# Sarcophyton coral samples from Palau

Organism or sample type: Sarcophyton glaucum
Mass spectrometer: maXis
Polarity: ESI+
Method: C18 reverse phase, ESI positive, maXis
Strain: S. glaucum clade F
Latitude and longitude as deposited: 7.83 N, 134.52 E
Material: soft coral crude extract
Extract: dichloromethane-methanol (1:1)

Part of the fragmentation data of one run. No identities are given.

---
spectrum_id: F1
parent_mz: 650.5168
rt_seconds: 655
mz_values: [137.0582, 330.2667, 331.2696, 332.2838, 348.2778, 365.1997, 394.2703, 395.2719, 396.2705, 429.3659, 586.5169, 587.5193, 588.5255, 589.4549, 635.4879, 647.4668, 648.4965, 650.5161]
intensity_values: [2, 12, 3, 3, 1, 1, 25, 6, 2, 1, 38, 17, 4, 1, 1, 1, 1, 100]

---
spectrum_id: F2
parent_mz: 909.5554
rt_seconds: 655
mz_values: [511.2451, 537.2263, 538.2278, 539.2315, 555.2327, 556.2394, 557.2436, 571.2313, 581.2155, 582.2230, 587.2593, 588.2649, 613.2448, 614.2430, 631.2530, 632.2565, 633.2590, 909.5552]
intensity_values: [3, 29, 9, 3, 20, 9, 4, 2, 15, 5, 13, 7, 16, 9, 100, 46, 12, 90]

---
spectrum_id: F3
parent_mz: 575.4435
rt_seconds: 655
mz_values: [123.0587, 157.0803, 196.0785, 210.0937, 269.0913, 294.2310, 295.1448, 307.1916, 341.1512, 437.1903, 572.4674, 573.4402, 575.4428]
intensity_values: [2, 2, 17, 5, 2, 2, 3, 4, 2, 2, 9, 9, 100]

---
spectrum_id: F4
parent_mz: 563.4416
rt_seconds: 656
mz_values: [105.0459, 133.0770, 147.0954, 161.1117, 262.2418, 282.2673, 307.1929, 308.1982, 309.2132, 310.3033, 325.2006, 560.4286, 560.5208, 561.2486, 561.3638, 561.4355, 561.5116, 563.4427]
intensity_values: [2, 2, 1, 2, 1, 3, 19, 4, 2, 2, 1, 2, 7, 1, 3, 3, 2, 100]

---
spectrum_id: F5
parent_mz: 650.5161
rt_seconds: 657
mz_values: [137.0586, 169.0517, 330.2678, 331.2712, 332.2828, 348.2788, 365.1992, 394.2686, 395.2720, 396.2680, 404.3062, 586.5161, 587.5195, 588.5228, 635.4950, 650.5156]
intensity_values: [1, 1, 14, 4, 5, 1, 1, 29, 8, 2, 1, 39, 18, 3, 2, 100]

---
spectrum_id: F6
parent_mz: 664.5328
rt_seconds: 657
mz_values: [206.1333, 279.1085, 344.2812, 345.2901, 359.2223, 369.3393, 408.2866, 409.2847, 410.2911, 422.2990, 600.5328, 601.5344, 602.5369, 649.5130, 661.4765, 661.5431, 662.4929, 664.5322]
intensity_values: [3, 13, 13, 5, 2, 3, 40, 6, 2, 4, 26, 15, 4, 3, 7, 3, 9, 100]

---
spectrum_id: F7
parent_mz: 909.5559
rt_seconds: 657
mz_values: [511.2388, 537.2227, 538.2267, 555.2359, 556.2371, 581.2202, 582.2151, 587.2591, 588.2675, 599.2247, 613.2504, 614.2480, 615.2490, 629.2402, 631.2535, 632.2567, 633.2690, 909.5549]
intensity_values: [3, 31, 18, 22, 5, 14, 9, 13, 9, 5, 19, 9, 3, 4, 100, 37, 10, 87]

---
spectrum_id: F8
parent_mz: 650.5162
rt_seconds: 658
mz_values: [137.0575, 169.0515, 330.2678, 331.2710, 332.2823, 333.2841, 348.2787, 394.2690, 395.2724, 404.3013, 428.3726, 563.4387, 586.5169, 587.5188, 588.5247, 635.4968, 648.5557, 650.5162]
intensity_values: [1, 2, 10, 3, 4, 1, 1, 26, 7, 1, 2, 2, 39, 17, 4, 1, 1, 100]

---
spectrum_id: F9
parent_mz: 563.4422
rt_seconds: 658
mz_values: [95.0585, 119.0608, 121.0758, 131.0640, 133.0771, 135.0933, 145.0779, 149.1125, 159.0934, 161.1120, 282.2684, 307.1933, 308.1980, 560.4685, 560.5196, 561.3929, 561.4472, 563.4421]
intensity_values: [1, 1, 2, 1, 1, 1, 1, 1, 1, 1, 2, 20, 5, 1, 2, 2, 2, 100]

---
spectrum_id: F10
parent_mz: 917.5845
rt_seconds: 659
mz_values: [503.2409, 521.2530, 552.2722, 565.2432, 579.2608, 580.2646, 606.2494, 607.2536, 608.2565, 639.2819, 640.2852, 641.2902, 799.5570, 800.5580, 885.5572, 886.5607, 887.5632, 917.5847]
intensity_values: [9, 7, 15, 15, 41, 23, 9, 38, 13, 74, 36, 7, 9, 6, 47, 31, 11, 100]

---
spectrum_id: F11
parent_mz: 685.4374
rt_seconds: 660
mz_values: [685.4375]
intensity_values: [100]

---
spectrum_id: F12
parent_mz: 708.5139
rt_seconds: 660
mz_values: [439.1979, 440.2029, 495.2634, 496.2672, 497.2718, 551.3264, 552.3305, 553.3332, 607.3909, 608.3947, 609.3981, 663.4544, 664.4577, 665.4598, 708.5143]
intensity_values: [15, 4, 79, 25, 5, 100, 35, 4, 90, 39, 8, 83, 40, 6, 3]

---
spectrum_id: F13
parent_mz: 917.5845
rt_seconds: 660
mz_values: [503.2411, 521.2539, 552.2707, 565.2433, 566.2422, 579.2605, 580.2633, 581.2680, 607.2549, 608.2581, 639.2829, 640.2859, 641.2886, 799.5558, 885.5545, 886.5616, 887.5668, 917.5839]
intensity_values: [14, 9, 17, 17, 9, 48, 29, 9, 32, 13, 97, 39, 9, 10, 39, 27, 10, 100]

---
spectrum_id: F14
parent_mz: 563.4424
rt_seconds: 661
mz_values: [119.0602, 121.0779, 133.0782, 147.0957, 159.0960, 161.1129, 173.1140, 183.0976, 185.1125, 197.1182, 307.1935, 308.1971, 310.3011, 560.4663, 560.5216, 561.3845, 561.4968, 563.4414]
intensity_values: [4, 2, 3, 2, 2, 3, 2, 2, 2, 2, 27, 5, 3, 2, 5, 2, 2, 100]

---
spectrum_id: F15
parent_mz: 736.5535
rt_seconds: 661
mz_values: [74.0660, 194.0598, 358.3004, 416.3083, 417.3124, 418.3228, 419.3304, 480.3086, 481.3126, 482.3103, 614.5491, 615.5508, 630.5424, 631.5468, 672.5552, 673.5585, 674.5652, 736.5546]
intensity_values: [3, 1, 1, 15, 4, 2, 1, 22, 7, 1, 3, 1, 2, 1, 24, 11, 2, 100]

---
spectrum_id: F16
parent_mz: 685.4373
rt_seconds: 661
mz_values: [685.4373]
intensity_values: [100]

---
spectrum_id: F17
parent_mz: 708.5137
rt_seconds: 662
mz_values: [383.1337, 439.1989, 440.2022, 495.2630, 496.2662, 497.2715, 551.3270, 552.3301, 553.3338, 607.3909, 608.3936, 609.3993, 663.4547, 664.4583, 665.4603, 708.5168]
intensity_values: [2, 17, 4, 89, 31, 5, 100, 40, 7, 97, 42, 9, 81, 37, 11, 3]

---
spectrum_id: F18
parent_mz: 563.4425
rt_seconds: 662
mz_values: [105.0416, 107.0602, 121.0773, 133.0771, 145.0795, 149.0732, 159.0969, 161.1120, 173.1125, 307.1924, 307.2432, 308.1968, 310.2978, 560.5210, 561.3760, 561.4612, 561.5257, 563.4411]
intensity_values: [1, 3, 2, 1, 1, 2, 2, 2, 1, 21, 1, 6, 1, 4, 2, 2, 1, 100]

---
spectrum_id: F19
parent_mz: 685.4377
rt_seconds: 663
mz_values: [685.4371]
intensity_values: [100]

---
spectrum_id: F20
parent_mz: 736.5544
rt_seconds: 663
mz_values: [74.0661, 194.0621, 358.3025, 374.2995, 416.3081, 417.3118, 418.3201, 480.3086, 481.3132, 482.3142, 614.5464, 615.5496, 630.5436, 672.5561, 673.5582, 674.5632, 721.5296, 736.5541]
intensity_values: [1, 1, 1, 1, 15, 4, 2, 23, 7, 2, 3, 1, 2, 27, 12, 3, 1, 100]

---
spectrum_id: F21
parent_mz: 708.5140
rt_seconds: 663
mz_values: [383.1341, 439.1971, 440.2026, 495.2636, 496.2673, 497.2674, 551.3274, 552.3300, 553.3328, 607.3920, 608.3943, 609.3962, 610.4050, 663.4554, 664.4587, 665.4631]
intensity_values: [2, 15, 5, 83, 22, 5, 100, 34, 5, 85, 38, 9, 3, 63, 28, 7]

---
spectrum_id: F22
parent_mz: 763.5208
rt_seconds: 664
mz_values: [101.0446, 102.1006, 291.2609, 334.3011, 335.3058, 352.3139, 377.2230, 378.2240, 394.3241, 417.3205, 440.3151, 441.3200, 458.3265, 459.3291, 460.3232, 759.5942, 760.5964, 761.5908]
intensity_values: [100, 11, 7, 14, 14, 10, 26, 13, 12, 8, 12, 10, 15, 19, 9, 8, 39, 10]

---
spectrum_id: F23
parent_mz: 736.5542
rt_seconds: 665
mz_values: [315.1816, 358.2979, 416.3084, 417.3098, 418.3181, 454.2925, 480.3079, 481.3109, 482.3109, 614.5480, 615.5524, 630.5432, 669.5418, 672.5549, 673.5584, 674.5575, 675.5649, 736.5547]
intensity_values: [1, 2, 16, 4, 2, 6, 25, 8, 2, 3, 1, 3, 2, 27, 14, 2, 1, 100]

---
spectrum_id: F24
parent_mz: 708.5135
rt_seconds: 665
mz_values: [333.1941, 369.3402, 439.1933, 495.2626, 496.2651, 551.3268, 552.3313, 607.3901, 608.3944, 609.4014, 639.4945, 640.4996, 644.5641, 663.4528, 664.4549, 665.4591, 705.5455, 706.6021]
intensity_values: [6, 4, 16, 96, 31, 100, 40, 95, 52, 7, 18, 9, 5, 83, 37, 8, 6, 6]

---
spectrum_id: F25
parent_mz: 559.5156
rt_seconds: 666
mz_values: [93.0428, 95.0218, 107.0604, 119.0610, 121.0769, 133.0772, 135.0942, 145.0796, 147.0943, 149.0743, 157.0815, 161.0757, 161.1130, 175.0918, 285.2087, 307.1926, 308.1958, 559.5159]
intensity_values: [2, 9, 2, 2, 2, 2, 2, 3, 2, 7, 2, 3, 2, 2, 3, 36, 2, 100]

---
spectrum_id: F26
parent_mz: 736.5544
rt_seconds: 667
mz_values: [147.0998, 315.1832, 331.1770, 416.3066, 417.3138, 447.2807, 454.2903, 480.3084, 481.3108, 482.3091, 614.5408, 669.5380, 672.5536, 673.5543, 674.5490, 695.4960, 734.5763, 736.5555]
intensity_values: [2, 3, 2, 18, 5, 2, 10, 28, 8, 4, 3, 2, 25, 13, 3, 3, 5, 100]

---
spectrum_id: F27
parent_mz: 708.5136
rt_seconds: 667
mz_values: [315.1873, 374.2892, 438.2928, 439.1957, 495.2642, 496.2643, 551.3248, 552.3300, 553.3417, 563.4620, 607.3942, 608.3962, 639.5072, 644.5562, 645.5609, 663.4539, 664.4568, 706.5341]
intensity_values: [11, 6, 13, 17, 100, 33, 90, 35, 7, 5, 79, 44, 8, 14, 5, 55, 23, 7]

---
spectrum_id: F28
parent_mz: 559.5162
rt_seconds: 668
mz_values: [93.0427, 95.0215, 105.0434, 107.0591, 121.0768, 131.0618, 133.0772, 145.0786, 147.0943, 149.0747, 159.0966, 161.0755, 161.1113, 173.1127, 211.1315, 307.1929, 308.1963, 559.5159]
intensity_values: [1, 4, 1, 1, 1, 1, 1, 1, 1, 4, 2, 1, 1, 1, 1, 16, 1, 100]

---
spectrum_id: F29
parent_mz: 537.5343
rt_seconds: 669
mz_values: [264.2560, 281.2843, 282.2675, 283.2713, 299.2956, 300.2985, 537.5331]
intensity_values: [2, 15, 100, 19, 17, 5, 3]

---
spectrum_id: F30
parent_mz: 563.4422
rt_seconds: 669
mz_values: [93.0410, 95.0210, 105.0432, 131.0626, 133.0792, 135.0948, 145.0799, 147.0954, 149.0744, 161.0742, 285.2083, 307.1934, 308.1963, 309.2069, 559.5125, 560.5198, 561.5241, 563.4424]
intensity_values: [1, 1, 1, 1, 1, 1, 1, 1, 1, 1, 1, 5, 1, 1, 1, 21, 5, 100]

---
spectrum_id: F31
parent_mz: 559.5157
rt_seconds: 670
mz_values: [95.0217, 307.1932, 559.5161]
intensity_values: [1, 3, 100]

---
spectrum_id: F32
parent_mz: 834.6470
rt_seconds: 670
mz_values: [834.6468]
intensity_values: [100]

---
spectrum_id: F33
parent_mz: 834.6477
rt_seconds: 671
mz_values: [834.6470]
intensity_values: [100]

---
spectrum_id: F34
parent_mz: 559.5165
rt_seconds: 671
mz_values: [95.0224, 119.0619, 135.0923, 285.2150, 307.1931, 556.4364, 557.4525, 559.5153]
intensity_values: [2, 1, 1, 1, 3, 1, 2, 100]

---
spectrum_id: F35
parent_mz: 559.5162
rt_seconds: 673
mz_values: [119.0613, 133.0754, 143.0632, 157.0831, 171.0974, 177.0715, 229.1838, 301.2005, 307.1903, 321.1150, 332.2490, 333.1956, 557.2678, 557.3351, 557.4028, 557.4515, 559.5159]
intensity_values: [1, 1, 1, 1, 1, 1, 1, 1, 3, 1, 1, 1, 1, 1, 1, 3, 100]

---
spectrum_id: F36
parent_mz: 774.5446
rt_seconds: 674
mz_values: [120.9401, 138.9558, 145.9763, 163.9879, 184.0559, 307.2918, 463.2200, 611.5403, 633.5251, 634.5272, 651.5286, 731.5001, 732.5042, 733.5138, 771.6248, 772.5721, 772.6366, 774.5447]
intensity_values: [18, 7, 9, 86, 13, 16, 18, 11, 41, 22, 7, 100, 46, 11, 14, 9, 12, 96]

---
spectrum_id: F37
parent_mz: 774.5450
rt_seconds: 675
mz_values: [97.0739, 120.9419, 163.9884, 184.0549, 307.2913, 463.2193, 612.5475, 633.5224, 634.5276, 651.5247, 709.4839, 731.4995, 732.5007, 733.5101, 771.5587, 771.6059, 772.6051, 774.5460]
intensity_values: [8, 34, 78, 20, 13, 28, 11, 41, 28, 10, 11, 100, 47, 12, 13, 13, 13, 85]

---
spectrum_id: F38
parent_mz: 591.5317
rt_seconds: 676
mz_values: [90.9481, 123.0934, 179.0491, 310.2984, 331.2496, 333.2621, 335.2833, 336.2881, 337.1546, 337.2688, 338.2574, 588.5444, 589.3559, 589.4566, 589.5182, 591.5323]
intensity_values: [1, 1, 1, 1, 1, 1, 28, 8, 1, 1, 1, 3, 1, 1, 3, 100]

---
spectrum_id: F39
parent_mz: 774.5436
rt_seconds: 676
mz_values: [120.9422, 145.9763, 163.9890, 176.9733, 184.0563, 307.2894, 414.2668, 463.2175, 611.5416, 633.5224, 634.5244, 731.4976, 732.5062, 733.5128, 771.6172, 772.5663, 772.6728, 774.5454]
intensity_values: [25, 11, 68, 6, 9, 15, 7, 18, 8, 46, 13, 94, 41, 9, 14, 8, 6, 100]

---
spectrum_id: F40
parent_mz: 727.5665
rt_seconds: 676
mz_values: [147.0944, 315.1856, 319.1779, 320.1829, 333.1981, 349.1858, 383.3701, 588.5407, 591.5272, 685.4377, 686.4368, 687.4465, 687.4879, 711.5541, 724.5865, 725.5380, 725.5794, 727.5671]
intensity_values: [2, 2, 66, 16, 2, 2, 2, 2, 3, 28, 10, 2, 2, 2, 2, 3, 3, 100]

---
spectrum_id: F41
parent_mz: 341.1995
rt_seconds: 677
mz_values: [161.0738, 204.0483, 205.1381, 209.0590, 283.1578, 323.1856, 339.1835, 341.2021]
intensity_values: [7, 7, 6, 7, 6, 7, 19, 100]

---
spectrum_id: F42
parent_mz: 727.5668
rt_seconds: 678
mz_values: [315.1830, 319.1784, 320.1818, 321.1800, 349.1905, 591.5319, 685.4370, 686.4416, 711.5570, 727.5665]
intensity_values: [3, 82, 16, 2, 4, 2, 12, 7, 2, 100]

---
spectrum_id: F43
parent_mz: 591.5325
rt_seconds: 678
mz_values: [95.0576, 123.0573, 163.0521, 165.0677, 226.9338, 237.0941, 251.1161, 310.2941, 328.3305, 331.2567, 335.2842, 336.2890, 337.2635, 588.5413, 589.4151, 589.4622, 589.5178, 591.5325]
intensity_values: [2, 2, 2, 2, 2, 2, 2, 4, 2, 2, 30, 4, 2, 17, 2, 3, 8, 100]

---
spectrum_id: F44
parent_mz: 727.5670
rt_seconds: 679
mz_values: [319.1783, 320.1827, 321.1821, 349.1912, 588.5325, 685.4379, 686.4399, 725.5649, 727.5670]
intensity_values: [90, 15, 2, 8, 2, 11, 5, 2, 100]

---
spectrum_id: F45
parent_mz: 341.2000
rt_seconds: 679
mz_values: [197.0610, 209.0666, 253.1222, 281.0830, 339.1869, 341.2007]
intensity_values: [6, 6, 5, 6, 17, 100]

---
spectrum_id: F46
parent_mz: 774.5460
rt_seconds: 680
mz_values: [120.9417, 145.9761, 163.9885, 176.9734, 184.0555, 307.2878, 463.2166, 611.5378, 612.5330, 633.5234, 634.5264, 635.5244, 731.5037, 732.5056, 733.5059, 771.6293, 772.6248, 774.5460]
intensity_values: [31, 8, 56, 7, 8, 18, 21, 8, 8, 37, 17, 9, 100, 48, 7, 12, 13, 70]

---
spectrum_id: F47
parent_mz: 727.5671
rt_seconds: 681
mz_values: [315.1841, 319.1780, 320.1808, 321.1844, 349.1913, 350.1976, 381.3454, 383.3632, 685.4376, 686.4409, 727.5677]
intensity_values: [3, 83, 14, 2, 19, 2, 2, 3, 16, 7, 100]

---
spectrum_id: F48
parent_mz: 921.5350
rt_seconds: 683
mz_values: [551.2628, 552.2676, 565.1973, 583.2092, 593.1941, 625.2205, 626.2239, 627.2213, 628.2215, 642.2241, 643.2330, 644.2350, 645.2292, 903.5236, 904.5292, 905.5217, 918.5924, 921.5380]
intensity_values: [9, 9, 5, 6, 7, 100, 50, 43, 14, 8, 40, 19, 13, 14, 9, 6, 7, 13]

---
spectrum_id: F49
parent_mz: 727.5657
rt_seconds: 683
mz_values: [147.0954, 215.1616, 315.1827, 319.1783, 320.1827, 321.1844, 333.1967, 349.1903, 349.2630, 350.1909, 381.3421, 383.3580, 685.4388, 686.4440, 724.5936, 725.5556, 725.6025, 727.5651]
intensity_values: [3, 3, 5, 83, 11, 3, 4, 71, 3, 5, 4, 5, 36, 14, 3, 4, 3, 100]

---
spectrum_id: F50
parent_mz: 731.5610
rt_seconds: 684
mz_values: [135.0943, 175.1282, 319.1748, 320.1817, 349.1906, 350.1936, 351.1974, 381.3467, 383.3607, 728.5703, 729.5708, 729.6215, 731.5611]
intensity_values: [3, 2, 5, 5, 100, 19, 3, 3, 5, 12, 5, 5, 100]

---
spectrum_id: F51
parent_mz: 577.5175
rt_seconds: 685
mz_values: [95.0220, 123.0203, 133.0793, 135.0912, 159.0984, 173.1141, 185.1128, 307.1923, 308.2000, 321.2664, 322.2642, 574.4939, 575.3057, 575.3692, 575.4121, 575.4584, 575.5107, 577.5146]
intensity_values: [5, 3, 5, 3, 5, 3, 3, 11, 3, 26, 7, 4, 3, 5, 9, 5, 5, 100]

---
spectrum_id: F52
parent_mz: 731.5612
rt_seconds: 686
mz_values: [147.0939, 203.1671, 319.1834, 349.1899, 350.1940, 351.1961, 381.3432, 383.3606, 428.3683, 728.5703, 729.5728, 729.5968, 731.5610]
intensity_values: [2, 2, 2, 95, 18, 2, 2, 3, 4, 6, 4, 4, 100]

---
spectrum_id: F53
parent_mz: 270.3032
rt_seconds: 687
mz_values: [102.1035, 114.1040, 184.1892, 186.2035, 187.2066, 204.0467, 226.2373, 227.2382, 268.2508, 270.3032]
intensity_values: [6, 2, 9, 31, 7, 3, 11, 4, 2, 100]

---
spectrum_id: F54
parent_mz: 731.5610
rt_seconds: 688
mz_values: [349.1906, 350.1938, 728.5648, 729.5780, 731.5607]
intensity_values: [96, 20, 2, 3, 100]

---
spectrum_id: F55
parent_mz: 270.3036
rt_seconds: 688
mz_values: [97.0749, 102.1014, 159.0952, 184.1878, 186.2031, 187.2096, 226.2366, 227.2419, 230.1275, 268.2531, 270.3029]
intensity_values: [2, 3, 2, 3, 32, 4, 11, 5, 3, 4, 100]

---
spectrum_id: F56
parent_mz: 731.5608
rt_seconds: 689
mz_values: [349.1904, 350.1929, 351.1987, 729.5979, 731.5607]
intensity_values: [100, 17, 3, 3, 87]

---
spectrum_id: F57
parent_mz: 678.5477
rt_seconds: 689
mz_values: [136.0502, 150.0680, 331.2527, 358.3002, 359.3021, 360.3146, 383.3620, 422.3006, 423.3041, 424.3005, 614.5474, 615.5515, 616.5558, 663.5236, 675.6003, 676.5408, 676.5869, 678.5474]
intensity_values: [2, 1, 2, 14, 3, 2, 2, 34, 11, 3, 28, 11, 2, 1, 2, 2, 1, 100]

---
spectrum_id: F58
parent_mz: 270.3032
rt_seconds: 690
mz_values: [102.0993, 119.0605, 167.1269, 184.1902, 186.2038, 187.2062, 204.0428, 226.2372, 227.2435, 228.1108, 230.1237, 254.2263, 270.3039]
intensity_values: [3, 3, 2, 6, 29, 4, 3, 6, 5, 2, 2, 2, 100]

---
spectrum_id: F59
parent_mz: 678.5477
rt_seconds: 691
mz_values: [136.0513, 150.0681, 220.1518, 331.2526, 358.3008, 359.3055, 360.3171, 383.3657, 422.3013, 423.3048, 424.3010, 614.5483, 615.5543, 616.5527, 675.5954, 676.5976, 678.5475]
intensity_values: [1, 1, 2, 2, 16, 4, 2, 1, 41, 9, 2, 32, 12, 3, 1, 1, 100]

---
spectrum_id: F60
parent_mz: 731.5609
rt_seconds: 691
mz_values: [349.1899, 350.1935, 351.1969, 381.3423, 383.3570, 729.5950, 731.5609]
intensity_values: [100, 19, 2, 3, 2, 3, 83]

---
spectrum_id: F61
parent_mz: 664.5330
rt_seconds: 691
mz_values: [97.0737, 136.0502, 161.1124, 293.1234, 344.2836, 345.2875, 362.2898, 369.3428, 370.3492, 408.2851, 409.2876, 410.2804, 600.5326, 601.5381, 602.5374, 649.5088, 661.5053, 664.5314]
intensity_values: [3, 4, 2, 3, 13, 4, 2, 6, 3, 34, 9, 5, 30, 16, 4, 3, 3, 100]

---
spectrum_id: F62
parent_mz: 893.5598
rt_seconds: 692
mz_values: [539.2399, 540.2438, 541.2443, 542.2503, 583.2321, 614.2433, 615.2560, 616.2574, 893.5605]
intensity_values: [100, 37, 5, 2, 2, 3, 21, 6, 27]

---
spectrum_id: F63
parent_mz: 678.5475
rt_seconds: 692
mz_values: [136.0494, 150.0686, 206.1395, 220.1517, 331.2530, 358.2993, 359.3040, 360.3141, 383.3649, 422.3015, 423.3047, 424.3043, 614.5493, 615.5500, 616.5508, 675.5897, 676.5618, 678.5475]
intensity_values: [3, 1, 1, 2, 3, 17, 3, 4, 1, 35, 11, 2, 31, 12, 2, 2, 1, 100]

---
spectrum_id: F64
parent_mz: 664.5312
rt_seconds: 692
mz_values: [136.0519, 147.0954, 161.1136, 205.1783, 293.1214, 344.2828, 345.2856, 346.3004, 369.3413, 408.2840, 409.2871, 410.2809, 600.5321, 601.5359, 602.5381, 661.4838, 661.5460, 664.5322]
intensity_values: [3, 2, 2, 2, 2, 11, 2, 3, 3, 33, 11, 3, 31, 24, 3, 2, 3, 100]

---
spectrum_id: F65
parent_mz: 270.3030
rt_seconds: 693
mz_values: [99.0923, 102.1017, 125.1086, 158.1685, 171.0985, 184.1885, 186.2028, 187.2080, 201.0936, 204.0449, 226.2384, 227.2424, 230.1171, 254.2344, 268.2551, 270.3029]
intensity_values: [2, 5, 2, 2, 2, 3, 34, 3, 2, 2, 15, 4, 2, 3, 2, 100]

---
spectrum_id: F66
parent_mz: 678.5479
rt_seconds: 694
mz_values: [136.0484, 150.0692, 161.1133, 220.1508, 279.1077, 358.2986, 359.3047, 360.3130, 383.3591, 422.2994, 423.3021, 424.3007, 614.5462, 615.5519, 616.5517, 675.5653, 676.5424, 678.5471]
intensity_values: [2, 1, 2, 2, 2, 14, 2, 2, 2, 35, 8, 3, 29, 11, 2, 2, 1, 100]

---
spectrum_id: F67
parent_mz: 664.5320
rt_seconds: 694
mz_values: [123.0409, 136.0501, 163.1290, 226.9363, 344.2854, 345.2881, 346.3009, 369.3448, 408.2843, 409.2879, 599.4932, 600.5305, 601.5325, 602.5414, 661.4821, 661.5436, 662.5482, 664.5311]
intensity_values: [2, 3, 2, 2, 12, 3, 3, 3, 37, 10, 2, 32, 13, 2, 2, 4, 2, 100]

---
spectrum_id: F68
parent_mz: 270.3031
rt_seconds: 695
mz_values: [102.1019, 121.0780, 186.2037, 187.2063, 214.0831, 226.2376, 227.2404, 230.1346, 270.3032]
intensity_values: [5, 2, 31, 3, 2, 16, 3, 2, 100]

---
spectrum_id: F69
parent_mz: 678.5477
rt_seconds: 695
mz_values: [95.0575, 161.1126, 243.1959, 279.1093, 358.2988, 359.3055, 360.3103, 376.3093, 383.3620, 422.3007, 423.3047, 424.3062, 614.5488, 615.5494, 616.5528, 675.5696, 676.5491, 678.5471]
intensity_values: [4, 2, 2, 5, 16, 4, 2, 2, 8, 41, 9, 3, 25, 8, 3, 2, 3, 100]

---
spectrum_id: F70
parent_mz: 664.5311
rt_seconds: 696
mz_values: [136.0511, 161.1090, 226.9339, 344.2844, 345.2868, 369.3459, 408.2866, 409.2905, 410.2826, 598.5259, 599.4990, 600.5312, 601.5344, 602.5219, 647.5150, 661.5502, 662.5268, 664.5296]
intensity_values: [4, 3, 3, 14, 6, 5, 28, 12, 3, 3, 4, 36, 19, 3, 2, 5, 3, 100]

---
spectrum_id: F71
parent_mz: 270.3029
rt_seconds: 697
mz_values: [83.0563, 102.1011, 114.1033, 158.1736, 184.1875, 186.2040, 187.2070, 205.0022, 226.2383, 227.2420, 228.1259, 268.2495, 270.3028]
intensity_values: [2, 5, 3, 2, 2, 36, 4, 2, 17, 2, 3, 2, 100]

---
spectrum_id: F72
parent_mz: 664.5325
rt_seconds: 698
mz_values: [123.0906, 161.1145, 344.2836, 369.3427, 370.3488, 408.2828, 409.2911, 410.2889, 598.5198, 599.4980, 599.5459, 600.5311, 601.5333, 602.5379, 603.4586, 661.5446, 662.5358, 664.5327]
intensity_values: [3, 3, 11, 11, 5, 37, 10, 4, 4, 3, 3, 34, 11, 3, 6, 5, 8, 100]

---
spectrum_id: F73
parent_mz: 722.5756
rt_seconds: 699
mz_values: [161.1100, 311.1330, 374.2959, 375.2991, 376.3126, 438.2973, 439.3009, 440.3008, 587.5489, 591.4725, 658.5720, 659.5769, 660.5796, 685.4412, 686.4328, 719.5649, 720.5402, 722.5756]
intensity_values: [1, 1, 12, 2, 3, 28, 8, 3, 2, 3, 26, 11, 3, 7, 1, 3, 2, 100]

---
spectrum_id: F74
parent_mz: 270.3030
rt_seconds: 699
mz_values: [69.0388, 100.0856, 102.1019, 132.9632, 186.2039, 187.2061, 202.1072, 204.0429, 226.2394, 254.2302, 268.2496, 270.3033]
intensity_values: [2, 3, 5, 2, 33, 5, 2, 5, 12, 2, 5, 100]
